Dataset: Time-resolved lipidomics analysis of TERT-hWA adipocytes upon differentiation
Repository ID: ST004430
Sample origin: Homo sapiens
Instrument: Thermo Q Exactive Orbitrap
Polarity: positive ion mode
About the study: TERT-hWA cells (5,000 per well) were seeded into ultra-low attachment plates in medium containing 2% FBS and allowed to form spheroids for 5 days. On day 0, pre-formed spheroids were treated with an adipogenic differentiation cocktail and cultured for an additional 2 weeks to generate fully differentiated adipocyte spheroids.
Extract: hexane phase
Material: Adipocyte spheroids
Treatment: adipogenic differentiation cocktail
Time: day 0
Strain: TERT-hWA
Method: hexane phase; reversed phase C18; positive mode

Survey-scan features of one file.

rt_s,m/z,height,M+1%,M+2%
1940,554.1768,1.1e5,-,-
1940,750.7945,1.0e5,-,-
1940,316.1755,8.7e4,-,-
1940,271.2272,6.2e4,-,-
1940,307.1521,5.9e4,-,-
1940,371.8850,5.3e4,-,-
1940,332.8972,5.1e4,-,-
1940,357.2035,5.0e4,-,-
1942,344.8661,1.3e5,-,-
1942,559.5184,1.1e5,-,-
1942,286.9076,1.1e5,-,-
1942,478.1790,9.7e4,-,-
1942,338.2323,9.0e4,-,-
1942,271.1898,8.3e4,-,-
1942,290.1963,6.5e4,-,-
1942,349.2374,5.8e4,-,-
1942,311.2947,5.6e4,-,-
1942,304.2125,5.0e4,-,-
1945,685.4366,1.7e5,-,-
1945,325.1628,1.3e5,-,-
1945,325.1996,9.7e4,-,-
1950,262.0507,1.5e5,-,-
1950,394.3014,9.5e4,-,-
1950,670.8382,8.6e4,-,-
1950,317.1362,8.5e4,-,-
1950,709.8258,7.8e4,-,-
1950,399.2498,7.0e4,-,-
1953,587.5493,1.1e5,-,-
1953,388.2548,8.3e4,-,-
1953,385.1544,8.3e4,-,-
1953,341.2671,6.5e4,-,-
1953,845.7998,5.0e4,-,-
1955,964.7848,2.0e5,-,-
1955,680.8668,1.9e5,-,-
1955,269.2097,1.8e5,-,-
1955,651.8677,1.8e5,-,-
1955,719.8545,1.7e5,-,-
1955,694.8329,1.6e5,-,-
1955,1032.7716,1.6e5,-,-
1955,457.2778,1.5e5,-,-
1955,261.1102,1.5e5,-,-
1955,311.2561,1.5e5,-,-
1955,787.8407,1.4e5,-,-
1955,1003.7926,1.4e5,-,-
1955,748.8546,1.4e5,-,-
1955,762.8203,1.3e5,-,-
1955,1100.7575,1.3e5,-,-
1955,277.9104,1.3e5,-,-
1955,413.8854,1.3e5,-,-
1955,898.7964,1.3e5,-,-
1955,629.8630,1.2e5,-,-
1955,355.2811,1.2e5,-,-
1955,816.8417,1.2e5,-,-
1955,830.8080,1.2e5,-,-
1955,488.9564,1.2e5,-,-
1955,443.3349,1.2e5,-,-
1955,345.8978,1.1e5,-,-
1955,399.3086,1.1e5,-,-
1955,313.2358,1.1e5,-,-
1955,429.3192,1.0e5,-,-
1955,335.1748,9.6e4,-,-
1955,283.9732,9.5e4,-,-
1955,952.8163,9.4e4,-,-
1955,884.8297,9.4e4,-,-
1955,556.9443,8.9e4,-,-
1955,269.0745,7.4e4,-,-
1958,635.3779,1.8e5,-,-
1958,1077.2970,1.7e5,-,-
1958,257.1366,1.4e5,-,-
1958,1111.2913,1.3e5,155,-
1958,284.3314,1.3e5,-,-
1958,261.1312,1.2e5,-,-
1958,259.1530,1.1e5,-,-
1958,481.8731,1.1e5,-,-
1958,315.1788,1.0e5,-,-
1958,949.3122,9.4e4,-,-
1958,270.9779,8.9e4,-,-
1958,258.1320,8.6e4,-,-
1958,549.8606,8.3e4,-,-
1958,1179.2787,7.4e4,144,-
1958,991.8021,7.2e4,-,-
1961,778.8387,2.0e5,-,-
1961,914.8144,2.0e5,-,-
1961,317.1153,1.9e5,-,-
1961,776.8079,1.9e5,-,-
1961,854.8132,1.9e5,56,-
1961,948.8078,1.9e5,-,-
1961,880.8198,1.8e5,55,-
1961,807.8226,1.8e5,42,-
1961,710.8511,1.8e5,-,-
1961,773.8288,1.8e5,-,-
1961,739.8355,1.7e5,50,-
1961,922.8008,1.7e5,53,-
1961,841.8160,1.7e5,-,-
1961,875.8097,1.7e5,-,-
1961,676.8579,1.5e5,-,-
1961,276.1920,1.5e5,-,-
1961,909.8026,1.4e5,-,-
1961,912.7821,1.4e5,-,-
1961,943.7970,1.4e5,-,-
